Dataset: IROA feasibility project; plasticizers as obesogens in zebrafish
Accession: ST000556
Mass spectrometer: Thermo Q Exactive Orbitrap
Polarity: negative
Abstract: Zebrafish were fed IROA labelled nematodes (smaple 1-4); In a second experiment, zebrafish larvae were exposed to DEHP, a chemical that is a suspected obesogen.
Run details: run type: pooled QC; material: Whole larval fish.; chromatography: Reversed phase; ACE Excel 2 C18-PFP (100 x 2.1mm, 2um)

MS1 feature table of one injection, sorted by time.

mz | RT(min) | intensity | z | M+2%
360.033 | 3.40 | 3.0e4 | - | -
112.989 | 3.40 | 2.0e4 | - | -
298.064 | 3.41 | 4.7e4 | - | -
185.083 | 3.41 | 2.5e4 | - | -
114.984 | 3.41 | 1.5e4 | - | -
266.945 | 3.41 | 1.5e4 | - | -
248.054 | 3.41 | 1.0e5 | 1 | -
395.162 | 3.41 | 2.9e4 | - | -
292.044 | 3.41 | 2.4e4 | - | -
148.990 | 3.41 | 2.0e4 | - | -
103.999 | 3.41 | 1.7e4 | - | -
133.994 | 3.41 | 1.7e4 | - | -
298.916 | 3.41 | 3.7e4 | 1 | -
117.019 | 3.41 | 1.8e4 | - | -
248.087 | 3.42 | 4.7e4 | - | -
181.070 | 3.42 | 5.7e4 | - | -
97.004 | 3.42 | 1.6e4 | - | -
316.044 | 3.43 | 7.4e4 | - | -
210.972 | 3.43 | 4.4e4 | - | -
310.025 | 3.43 | 2.6e4 | - | -
389.143 | 3.43 | 2.3e4 | - | -
131.998 | 3.43 | 1.9e4 | - | -
128.035 | 3.43 | 1.5e4 | - | -
242.906 | 3.43 | 1.8e4 | - | -
100.988 | 3.43 | 9.0e4 | - | -
384.032 | 3.43 | 2.3e4 | - | -
242.067 | 3.43 | 2.1e4 | - | -
119.947 | 3.44 | 2.8e4 | - | -
88.901 | 3.44 | 1.0e5 | - | -
197.963 | 3.44 | 1.5e4 | - | -
204.980 | 3.44 | 5.7e4 | - | -
232.974 | 3.45 | 8.7e4 | - | -
198.894 | 3.45 | 2.6e4 | - | -
89.074 | 3.45 | 1.2e5 | - | -
88.899 | 3.45 | 1.0e5 | - | -
231.978 | 3.45 | 2.2e4 | - | -
116.949 | 3.46 | 1.5e4 | - | -
129.976 | 3.47 | 1.7e4 | - | -
277.983 | 3.47 | 1.5e4 | - | -
88.967 | 3.48 | 1.3e5 | - | -
89.075 | 3.49 | 1.4e5 | - | -
238.877 | 3.49 | 2.4e4 | - | -
117.986 | 3.49 | 1.4e5 | - | -
278.980 | 3.49 | 3.9e4 | - | -
419.906 | 3.49 | 2.0e4 | - | -
101.007 | 3.49 | 1.8e4 | - | -
89.077 | 3.49 | 5.9e4 | - | -
230.975 | 3.50 | 1.7e4 | - | -
446.900 | 3.50 | 1.7e4 | - | -
103.999 | 3.51 | 1.7e4 | - | -
219.949 | 3.51 | 1.9e4 | - | -
226.928 | 3.52 | 1.6e4 | - | -
148.944 | 3.52 | 1.6e4 | - | -
219.893 | 3.53 | 2.5e4 | - | -
157.979 | 3.53 | 2.3e4 | - | -
374.911 | 3.54 | 2.7e4 | - | -
94.980 | 3.54 | 1.9e4 | - | -
88.902 | 3.54 | 6.1e4 | - | -
308.914 | 3.54 | 2.2e4 | - | -
88.899 | 3.55 | 1.4e5 | - | -
112.989 | 3.55 | 2.3e4 | - | -
344.880 | 3.55 | 1.9e4 | - | -
231.956 | 3.58 | 1.5e4 | - | -
198.894 | 3.59 | 2.1e4 | - | -
196.941 | 3.59 | 1.7e4 | - | -
290.933 | 3.60 | 1.8e4 | - | -
524.862 | 3.60 | 1.5e4 | - | -
302.899 | 3.61 | 2.1e4 | - | -
231.932 | 3.61 | 1.8e4 | - | -
88.902 | 3.62 | 7.4e4 | - | -
310.931 | 3.62 | 2.3e4 | - | -
212.966 | 3.62 | 1.9e4 | - | -
180.999 | 3.62 | 1.8e4 | - | -
352.931 | 3.62 | 1.9e4 | - | -
117.114 | 3.62 | 1.9e4 | - | -
99.019 | 3.63 | 1.6e4 | - | -
299.859 | 3.63 | 1.6e4 | - | -
268.953 | 3.64 | 3.5e4 | - | -
120.002 | 3.64 | 1.7e4 | - | -
89.076 | 3.66 | 8.5e4 | - | -
116.949 | 3.66 | 1.5e4 | - | -
240.910 | 3.67 | 6.1e4 | - | -
212.966 | 3.69 | 1.5e4 | - | -
206.972 | 3.69 | 1.5e4 | - | -
89.075 | 3.69 | 1.3e5 | - | -
211.981 | 3.70 | 2.0e4 | - | -
78.958 | 3.71 | 2.4e4 | - | -
340.936 | 3.72 | 2.9e4 | - | -
88.899 | 3.73 | 1.2e5 | - | -
149.009 | 3.73 | 1.6e4 | - | -
210.039 | 3.75 | 5.6e4 | - | -
254.028 | 3.76 | 2.9e4 | - | -
272.009 | 3.76 | 1.8e4 | - | -
160.842 | 3.77 | 1.7e4 | - | -
112.989 | 3.78 | 1.8e4 | - | -
446.900 | 3.78 | 2.0e4 | - | -
114.984 | 3.79 | 1.7e4 | - | -
418.904 | 3.80 | 1.2e5 | - | -
100.988 | 3.80 | 8.4e4 | - | -
258.971 | 3.81 | 1.7e4 | - | -
318.830 | 3.81 | 1.5e4 | - | -
308.914 | 3.82 | 2.3e4 | - | -
102.949 | 3.82 | 1.6e4 | - | -
208.937 | 3.83 | 1.5e4 | - | -
88.902 | 3.84 | 1.1e5 | - | -
263.939 | 3.84 | 1.6e4 | - | -
117.114 | 3.84 | 1.7e4 | - | -
118.992 | 3.86 | 2.6e4 | - | -
259.876 | 3.87 | 3.6e4 | - | -
219.893 | 3.88 | 2.6e4 | - | -
196.941 | 3.88 | 1.8e4 | - | -
136.932 | 3.89 | 2.1e4 | - | -
310.917 | 3.89 | 1.6e4 | - | -
80.974 | 3.89 | 2.8e4 | - | -
419.906 | 3.90 | 1.5e4 | - | -
230.975 | 3.91 | 1.7e4 | - | -
313.945 | 3.91 | 1.7e4 | - | -
242.907 | 3.92 | 1.6e4 | - | -
180.999 | 3.93 | 2.0e4 | - | -
91.995 | 3.93 | 1.5e4 | - | -
201.968 | 3.93 | 9.5e4 | - | -
446.899 | 3.93 | 1.8e4 | - | -
148.944 | 3.94 | 1.7e4 | - | -
114.989 | 3.94 | 1.6e4 | - | -
334.877 | 3.95 | 1.6e4 | - | -
99.020 | 3.95 | 1.5e4 | - | -
424.921 | 3.95 | 5.2e4 | - | -
144.945 | 3.95 | 1.9e4 | - | -
308.914 | 3.97 | 1.9e4 | - | -
530.879 | 3.99 | 2.5e4 | - | -
88.901 | 4.00 | 1.4e5 | - | -
330.923 | 4.00 | 2.2e4 | - | -
346.888 | 4.00 | 1.5e4 | - | -
88.899 | 4.01 | 1.3e5 | - | -
111.973 | 4.01 | 3.3e4 | - | -
352.931 | 4.01 | 2.5e4 | - | -
344.880 | 4.01 | 1.9e4 | - | -
117.114 | 4.01 | 1.6e4 | - | -
238.877 | 4.03 | 2.7e4 | - | -
334.920 | 4.06 | 7.2e4 | - | -
211.981 | 4.07 | 1.9e4 | - | -
206.972 | 4.07 | 1.5e4 | - | -
196.941 | 4.08 | 1.8e4 | - | -
226.928 | 4.08 | 1.6e4 | - | -
82.971 | 4.08 | 1.5e4 | - | -
256.902 | 4.08 | 2.5e4 | - | -
116.950 | 4.08 | 1.5e4 | - | -
298.916 | 4.09 | 2.5e4 | - | -
88.901 | 4.11 | 1.4e5 | - | -
117.115 | 4.11 | 1.6e4 | - | -
318.831 | 4.11 | 1.8e4 | - | -
102.948 | 4.12 | 1.7e4 | - | -
219.893 | 4.13 | 2.4e4 | - | -
112.989 | 4.13 | 1.7e4 | - | -
117.114 | 4.14 | 1.6e4 | - | -
310.931 | 4.15 | 2.4e4 | - | -
89.076 | 4.16 | 7.0e4 | - | -
114.989 | 4.17 | 1.8e4 | - | -
144.945 | 4.19 | 1.7e4 | - | -
88.901 | 4.20 | 1.1e5 | - | -
231.978 | 4.20 | 1.9e4 | - | -
198.894 | 4.21 | 2.4e4 | - | -
308.930 | 4.21 | 1.8e4 | - | -
176.936 | 4.21 | 1.1e5 | - | -
157.979 | 4.22 | 2.2e4 | - | -
219.893 | 4.22 | 2.0e4 | - | -
307.928 | 4.23 | 5.3e4 | - | -
100.985 | 4.23 | 3.1e4 | - | -
231.931 | 4.23 | 1.8e4 | - | -
302.899 | 4.24 | 2.1e4 | - | -
170.921 | 4.24 | 1.6e4 | - | -
88.901 | 4.25 | 1.1e5 | - | -
184.970 | 4.25 | 2.6e4 | - | -
88.899 | 4.26 | 1.2e5 | - | -
269.855 | 4.26 | 1.5e4 | - | -
101.007 | 4.27 | 1.5e4 | - | -
242.906 | 4.30 | 1.8e4 | - | -
524.863 | 4.30 | 1.6e4 | - | -
238.877 | 4.30 | 2.4e4 | - | -
231.931 | 4.31 | 1.5e4 | - | -
191.020 | 4.32 | 2.0e4 | - | -
308.914 | 4.32 | 1.9e4 | - | -
180.999 | 4.35 | 2.2e4 | - | -
134.994 | 4.37 | 1.3e5 | - | -
160.918 | 4.37 | 2.0e4 | - | -
117.114 | 4.37 | 1.6e4 | - | -
202.970 | 4.37 | 3.8e4 | - | -
112.989 | 4.37 | 1.9e4 | - | -
89.077 | 4.38 | 6.9e4 | - | -
446.900 | 4.39 | 1.9e4 | - | -
240.928 | 4.39 | 9.9e4 | - | -
98.024 | 4.40 | 2.2e4 | - | -
116.948 | 4.43 | 1.5e4 | - | -
229.963 | 4.44 | 1.9e4 | - | -
100.988 | 4.45 | 8.3e4 | - | -
299.859 | 4.46 | 1.5e4 | - | -
102.948 | 4.46 | 1.5e4 | - | -
211.981 | 4.47 | 1.8e4 | - | -
116.950 | 4.47 | 1.6e4 | - | -
117.114 | 4.47 | 1.6e4 | - | -
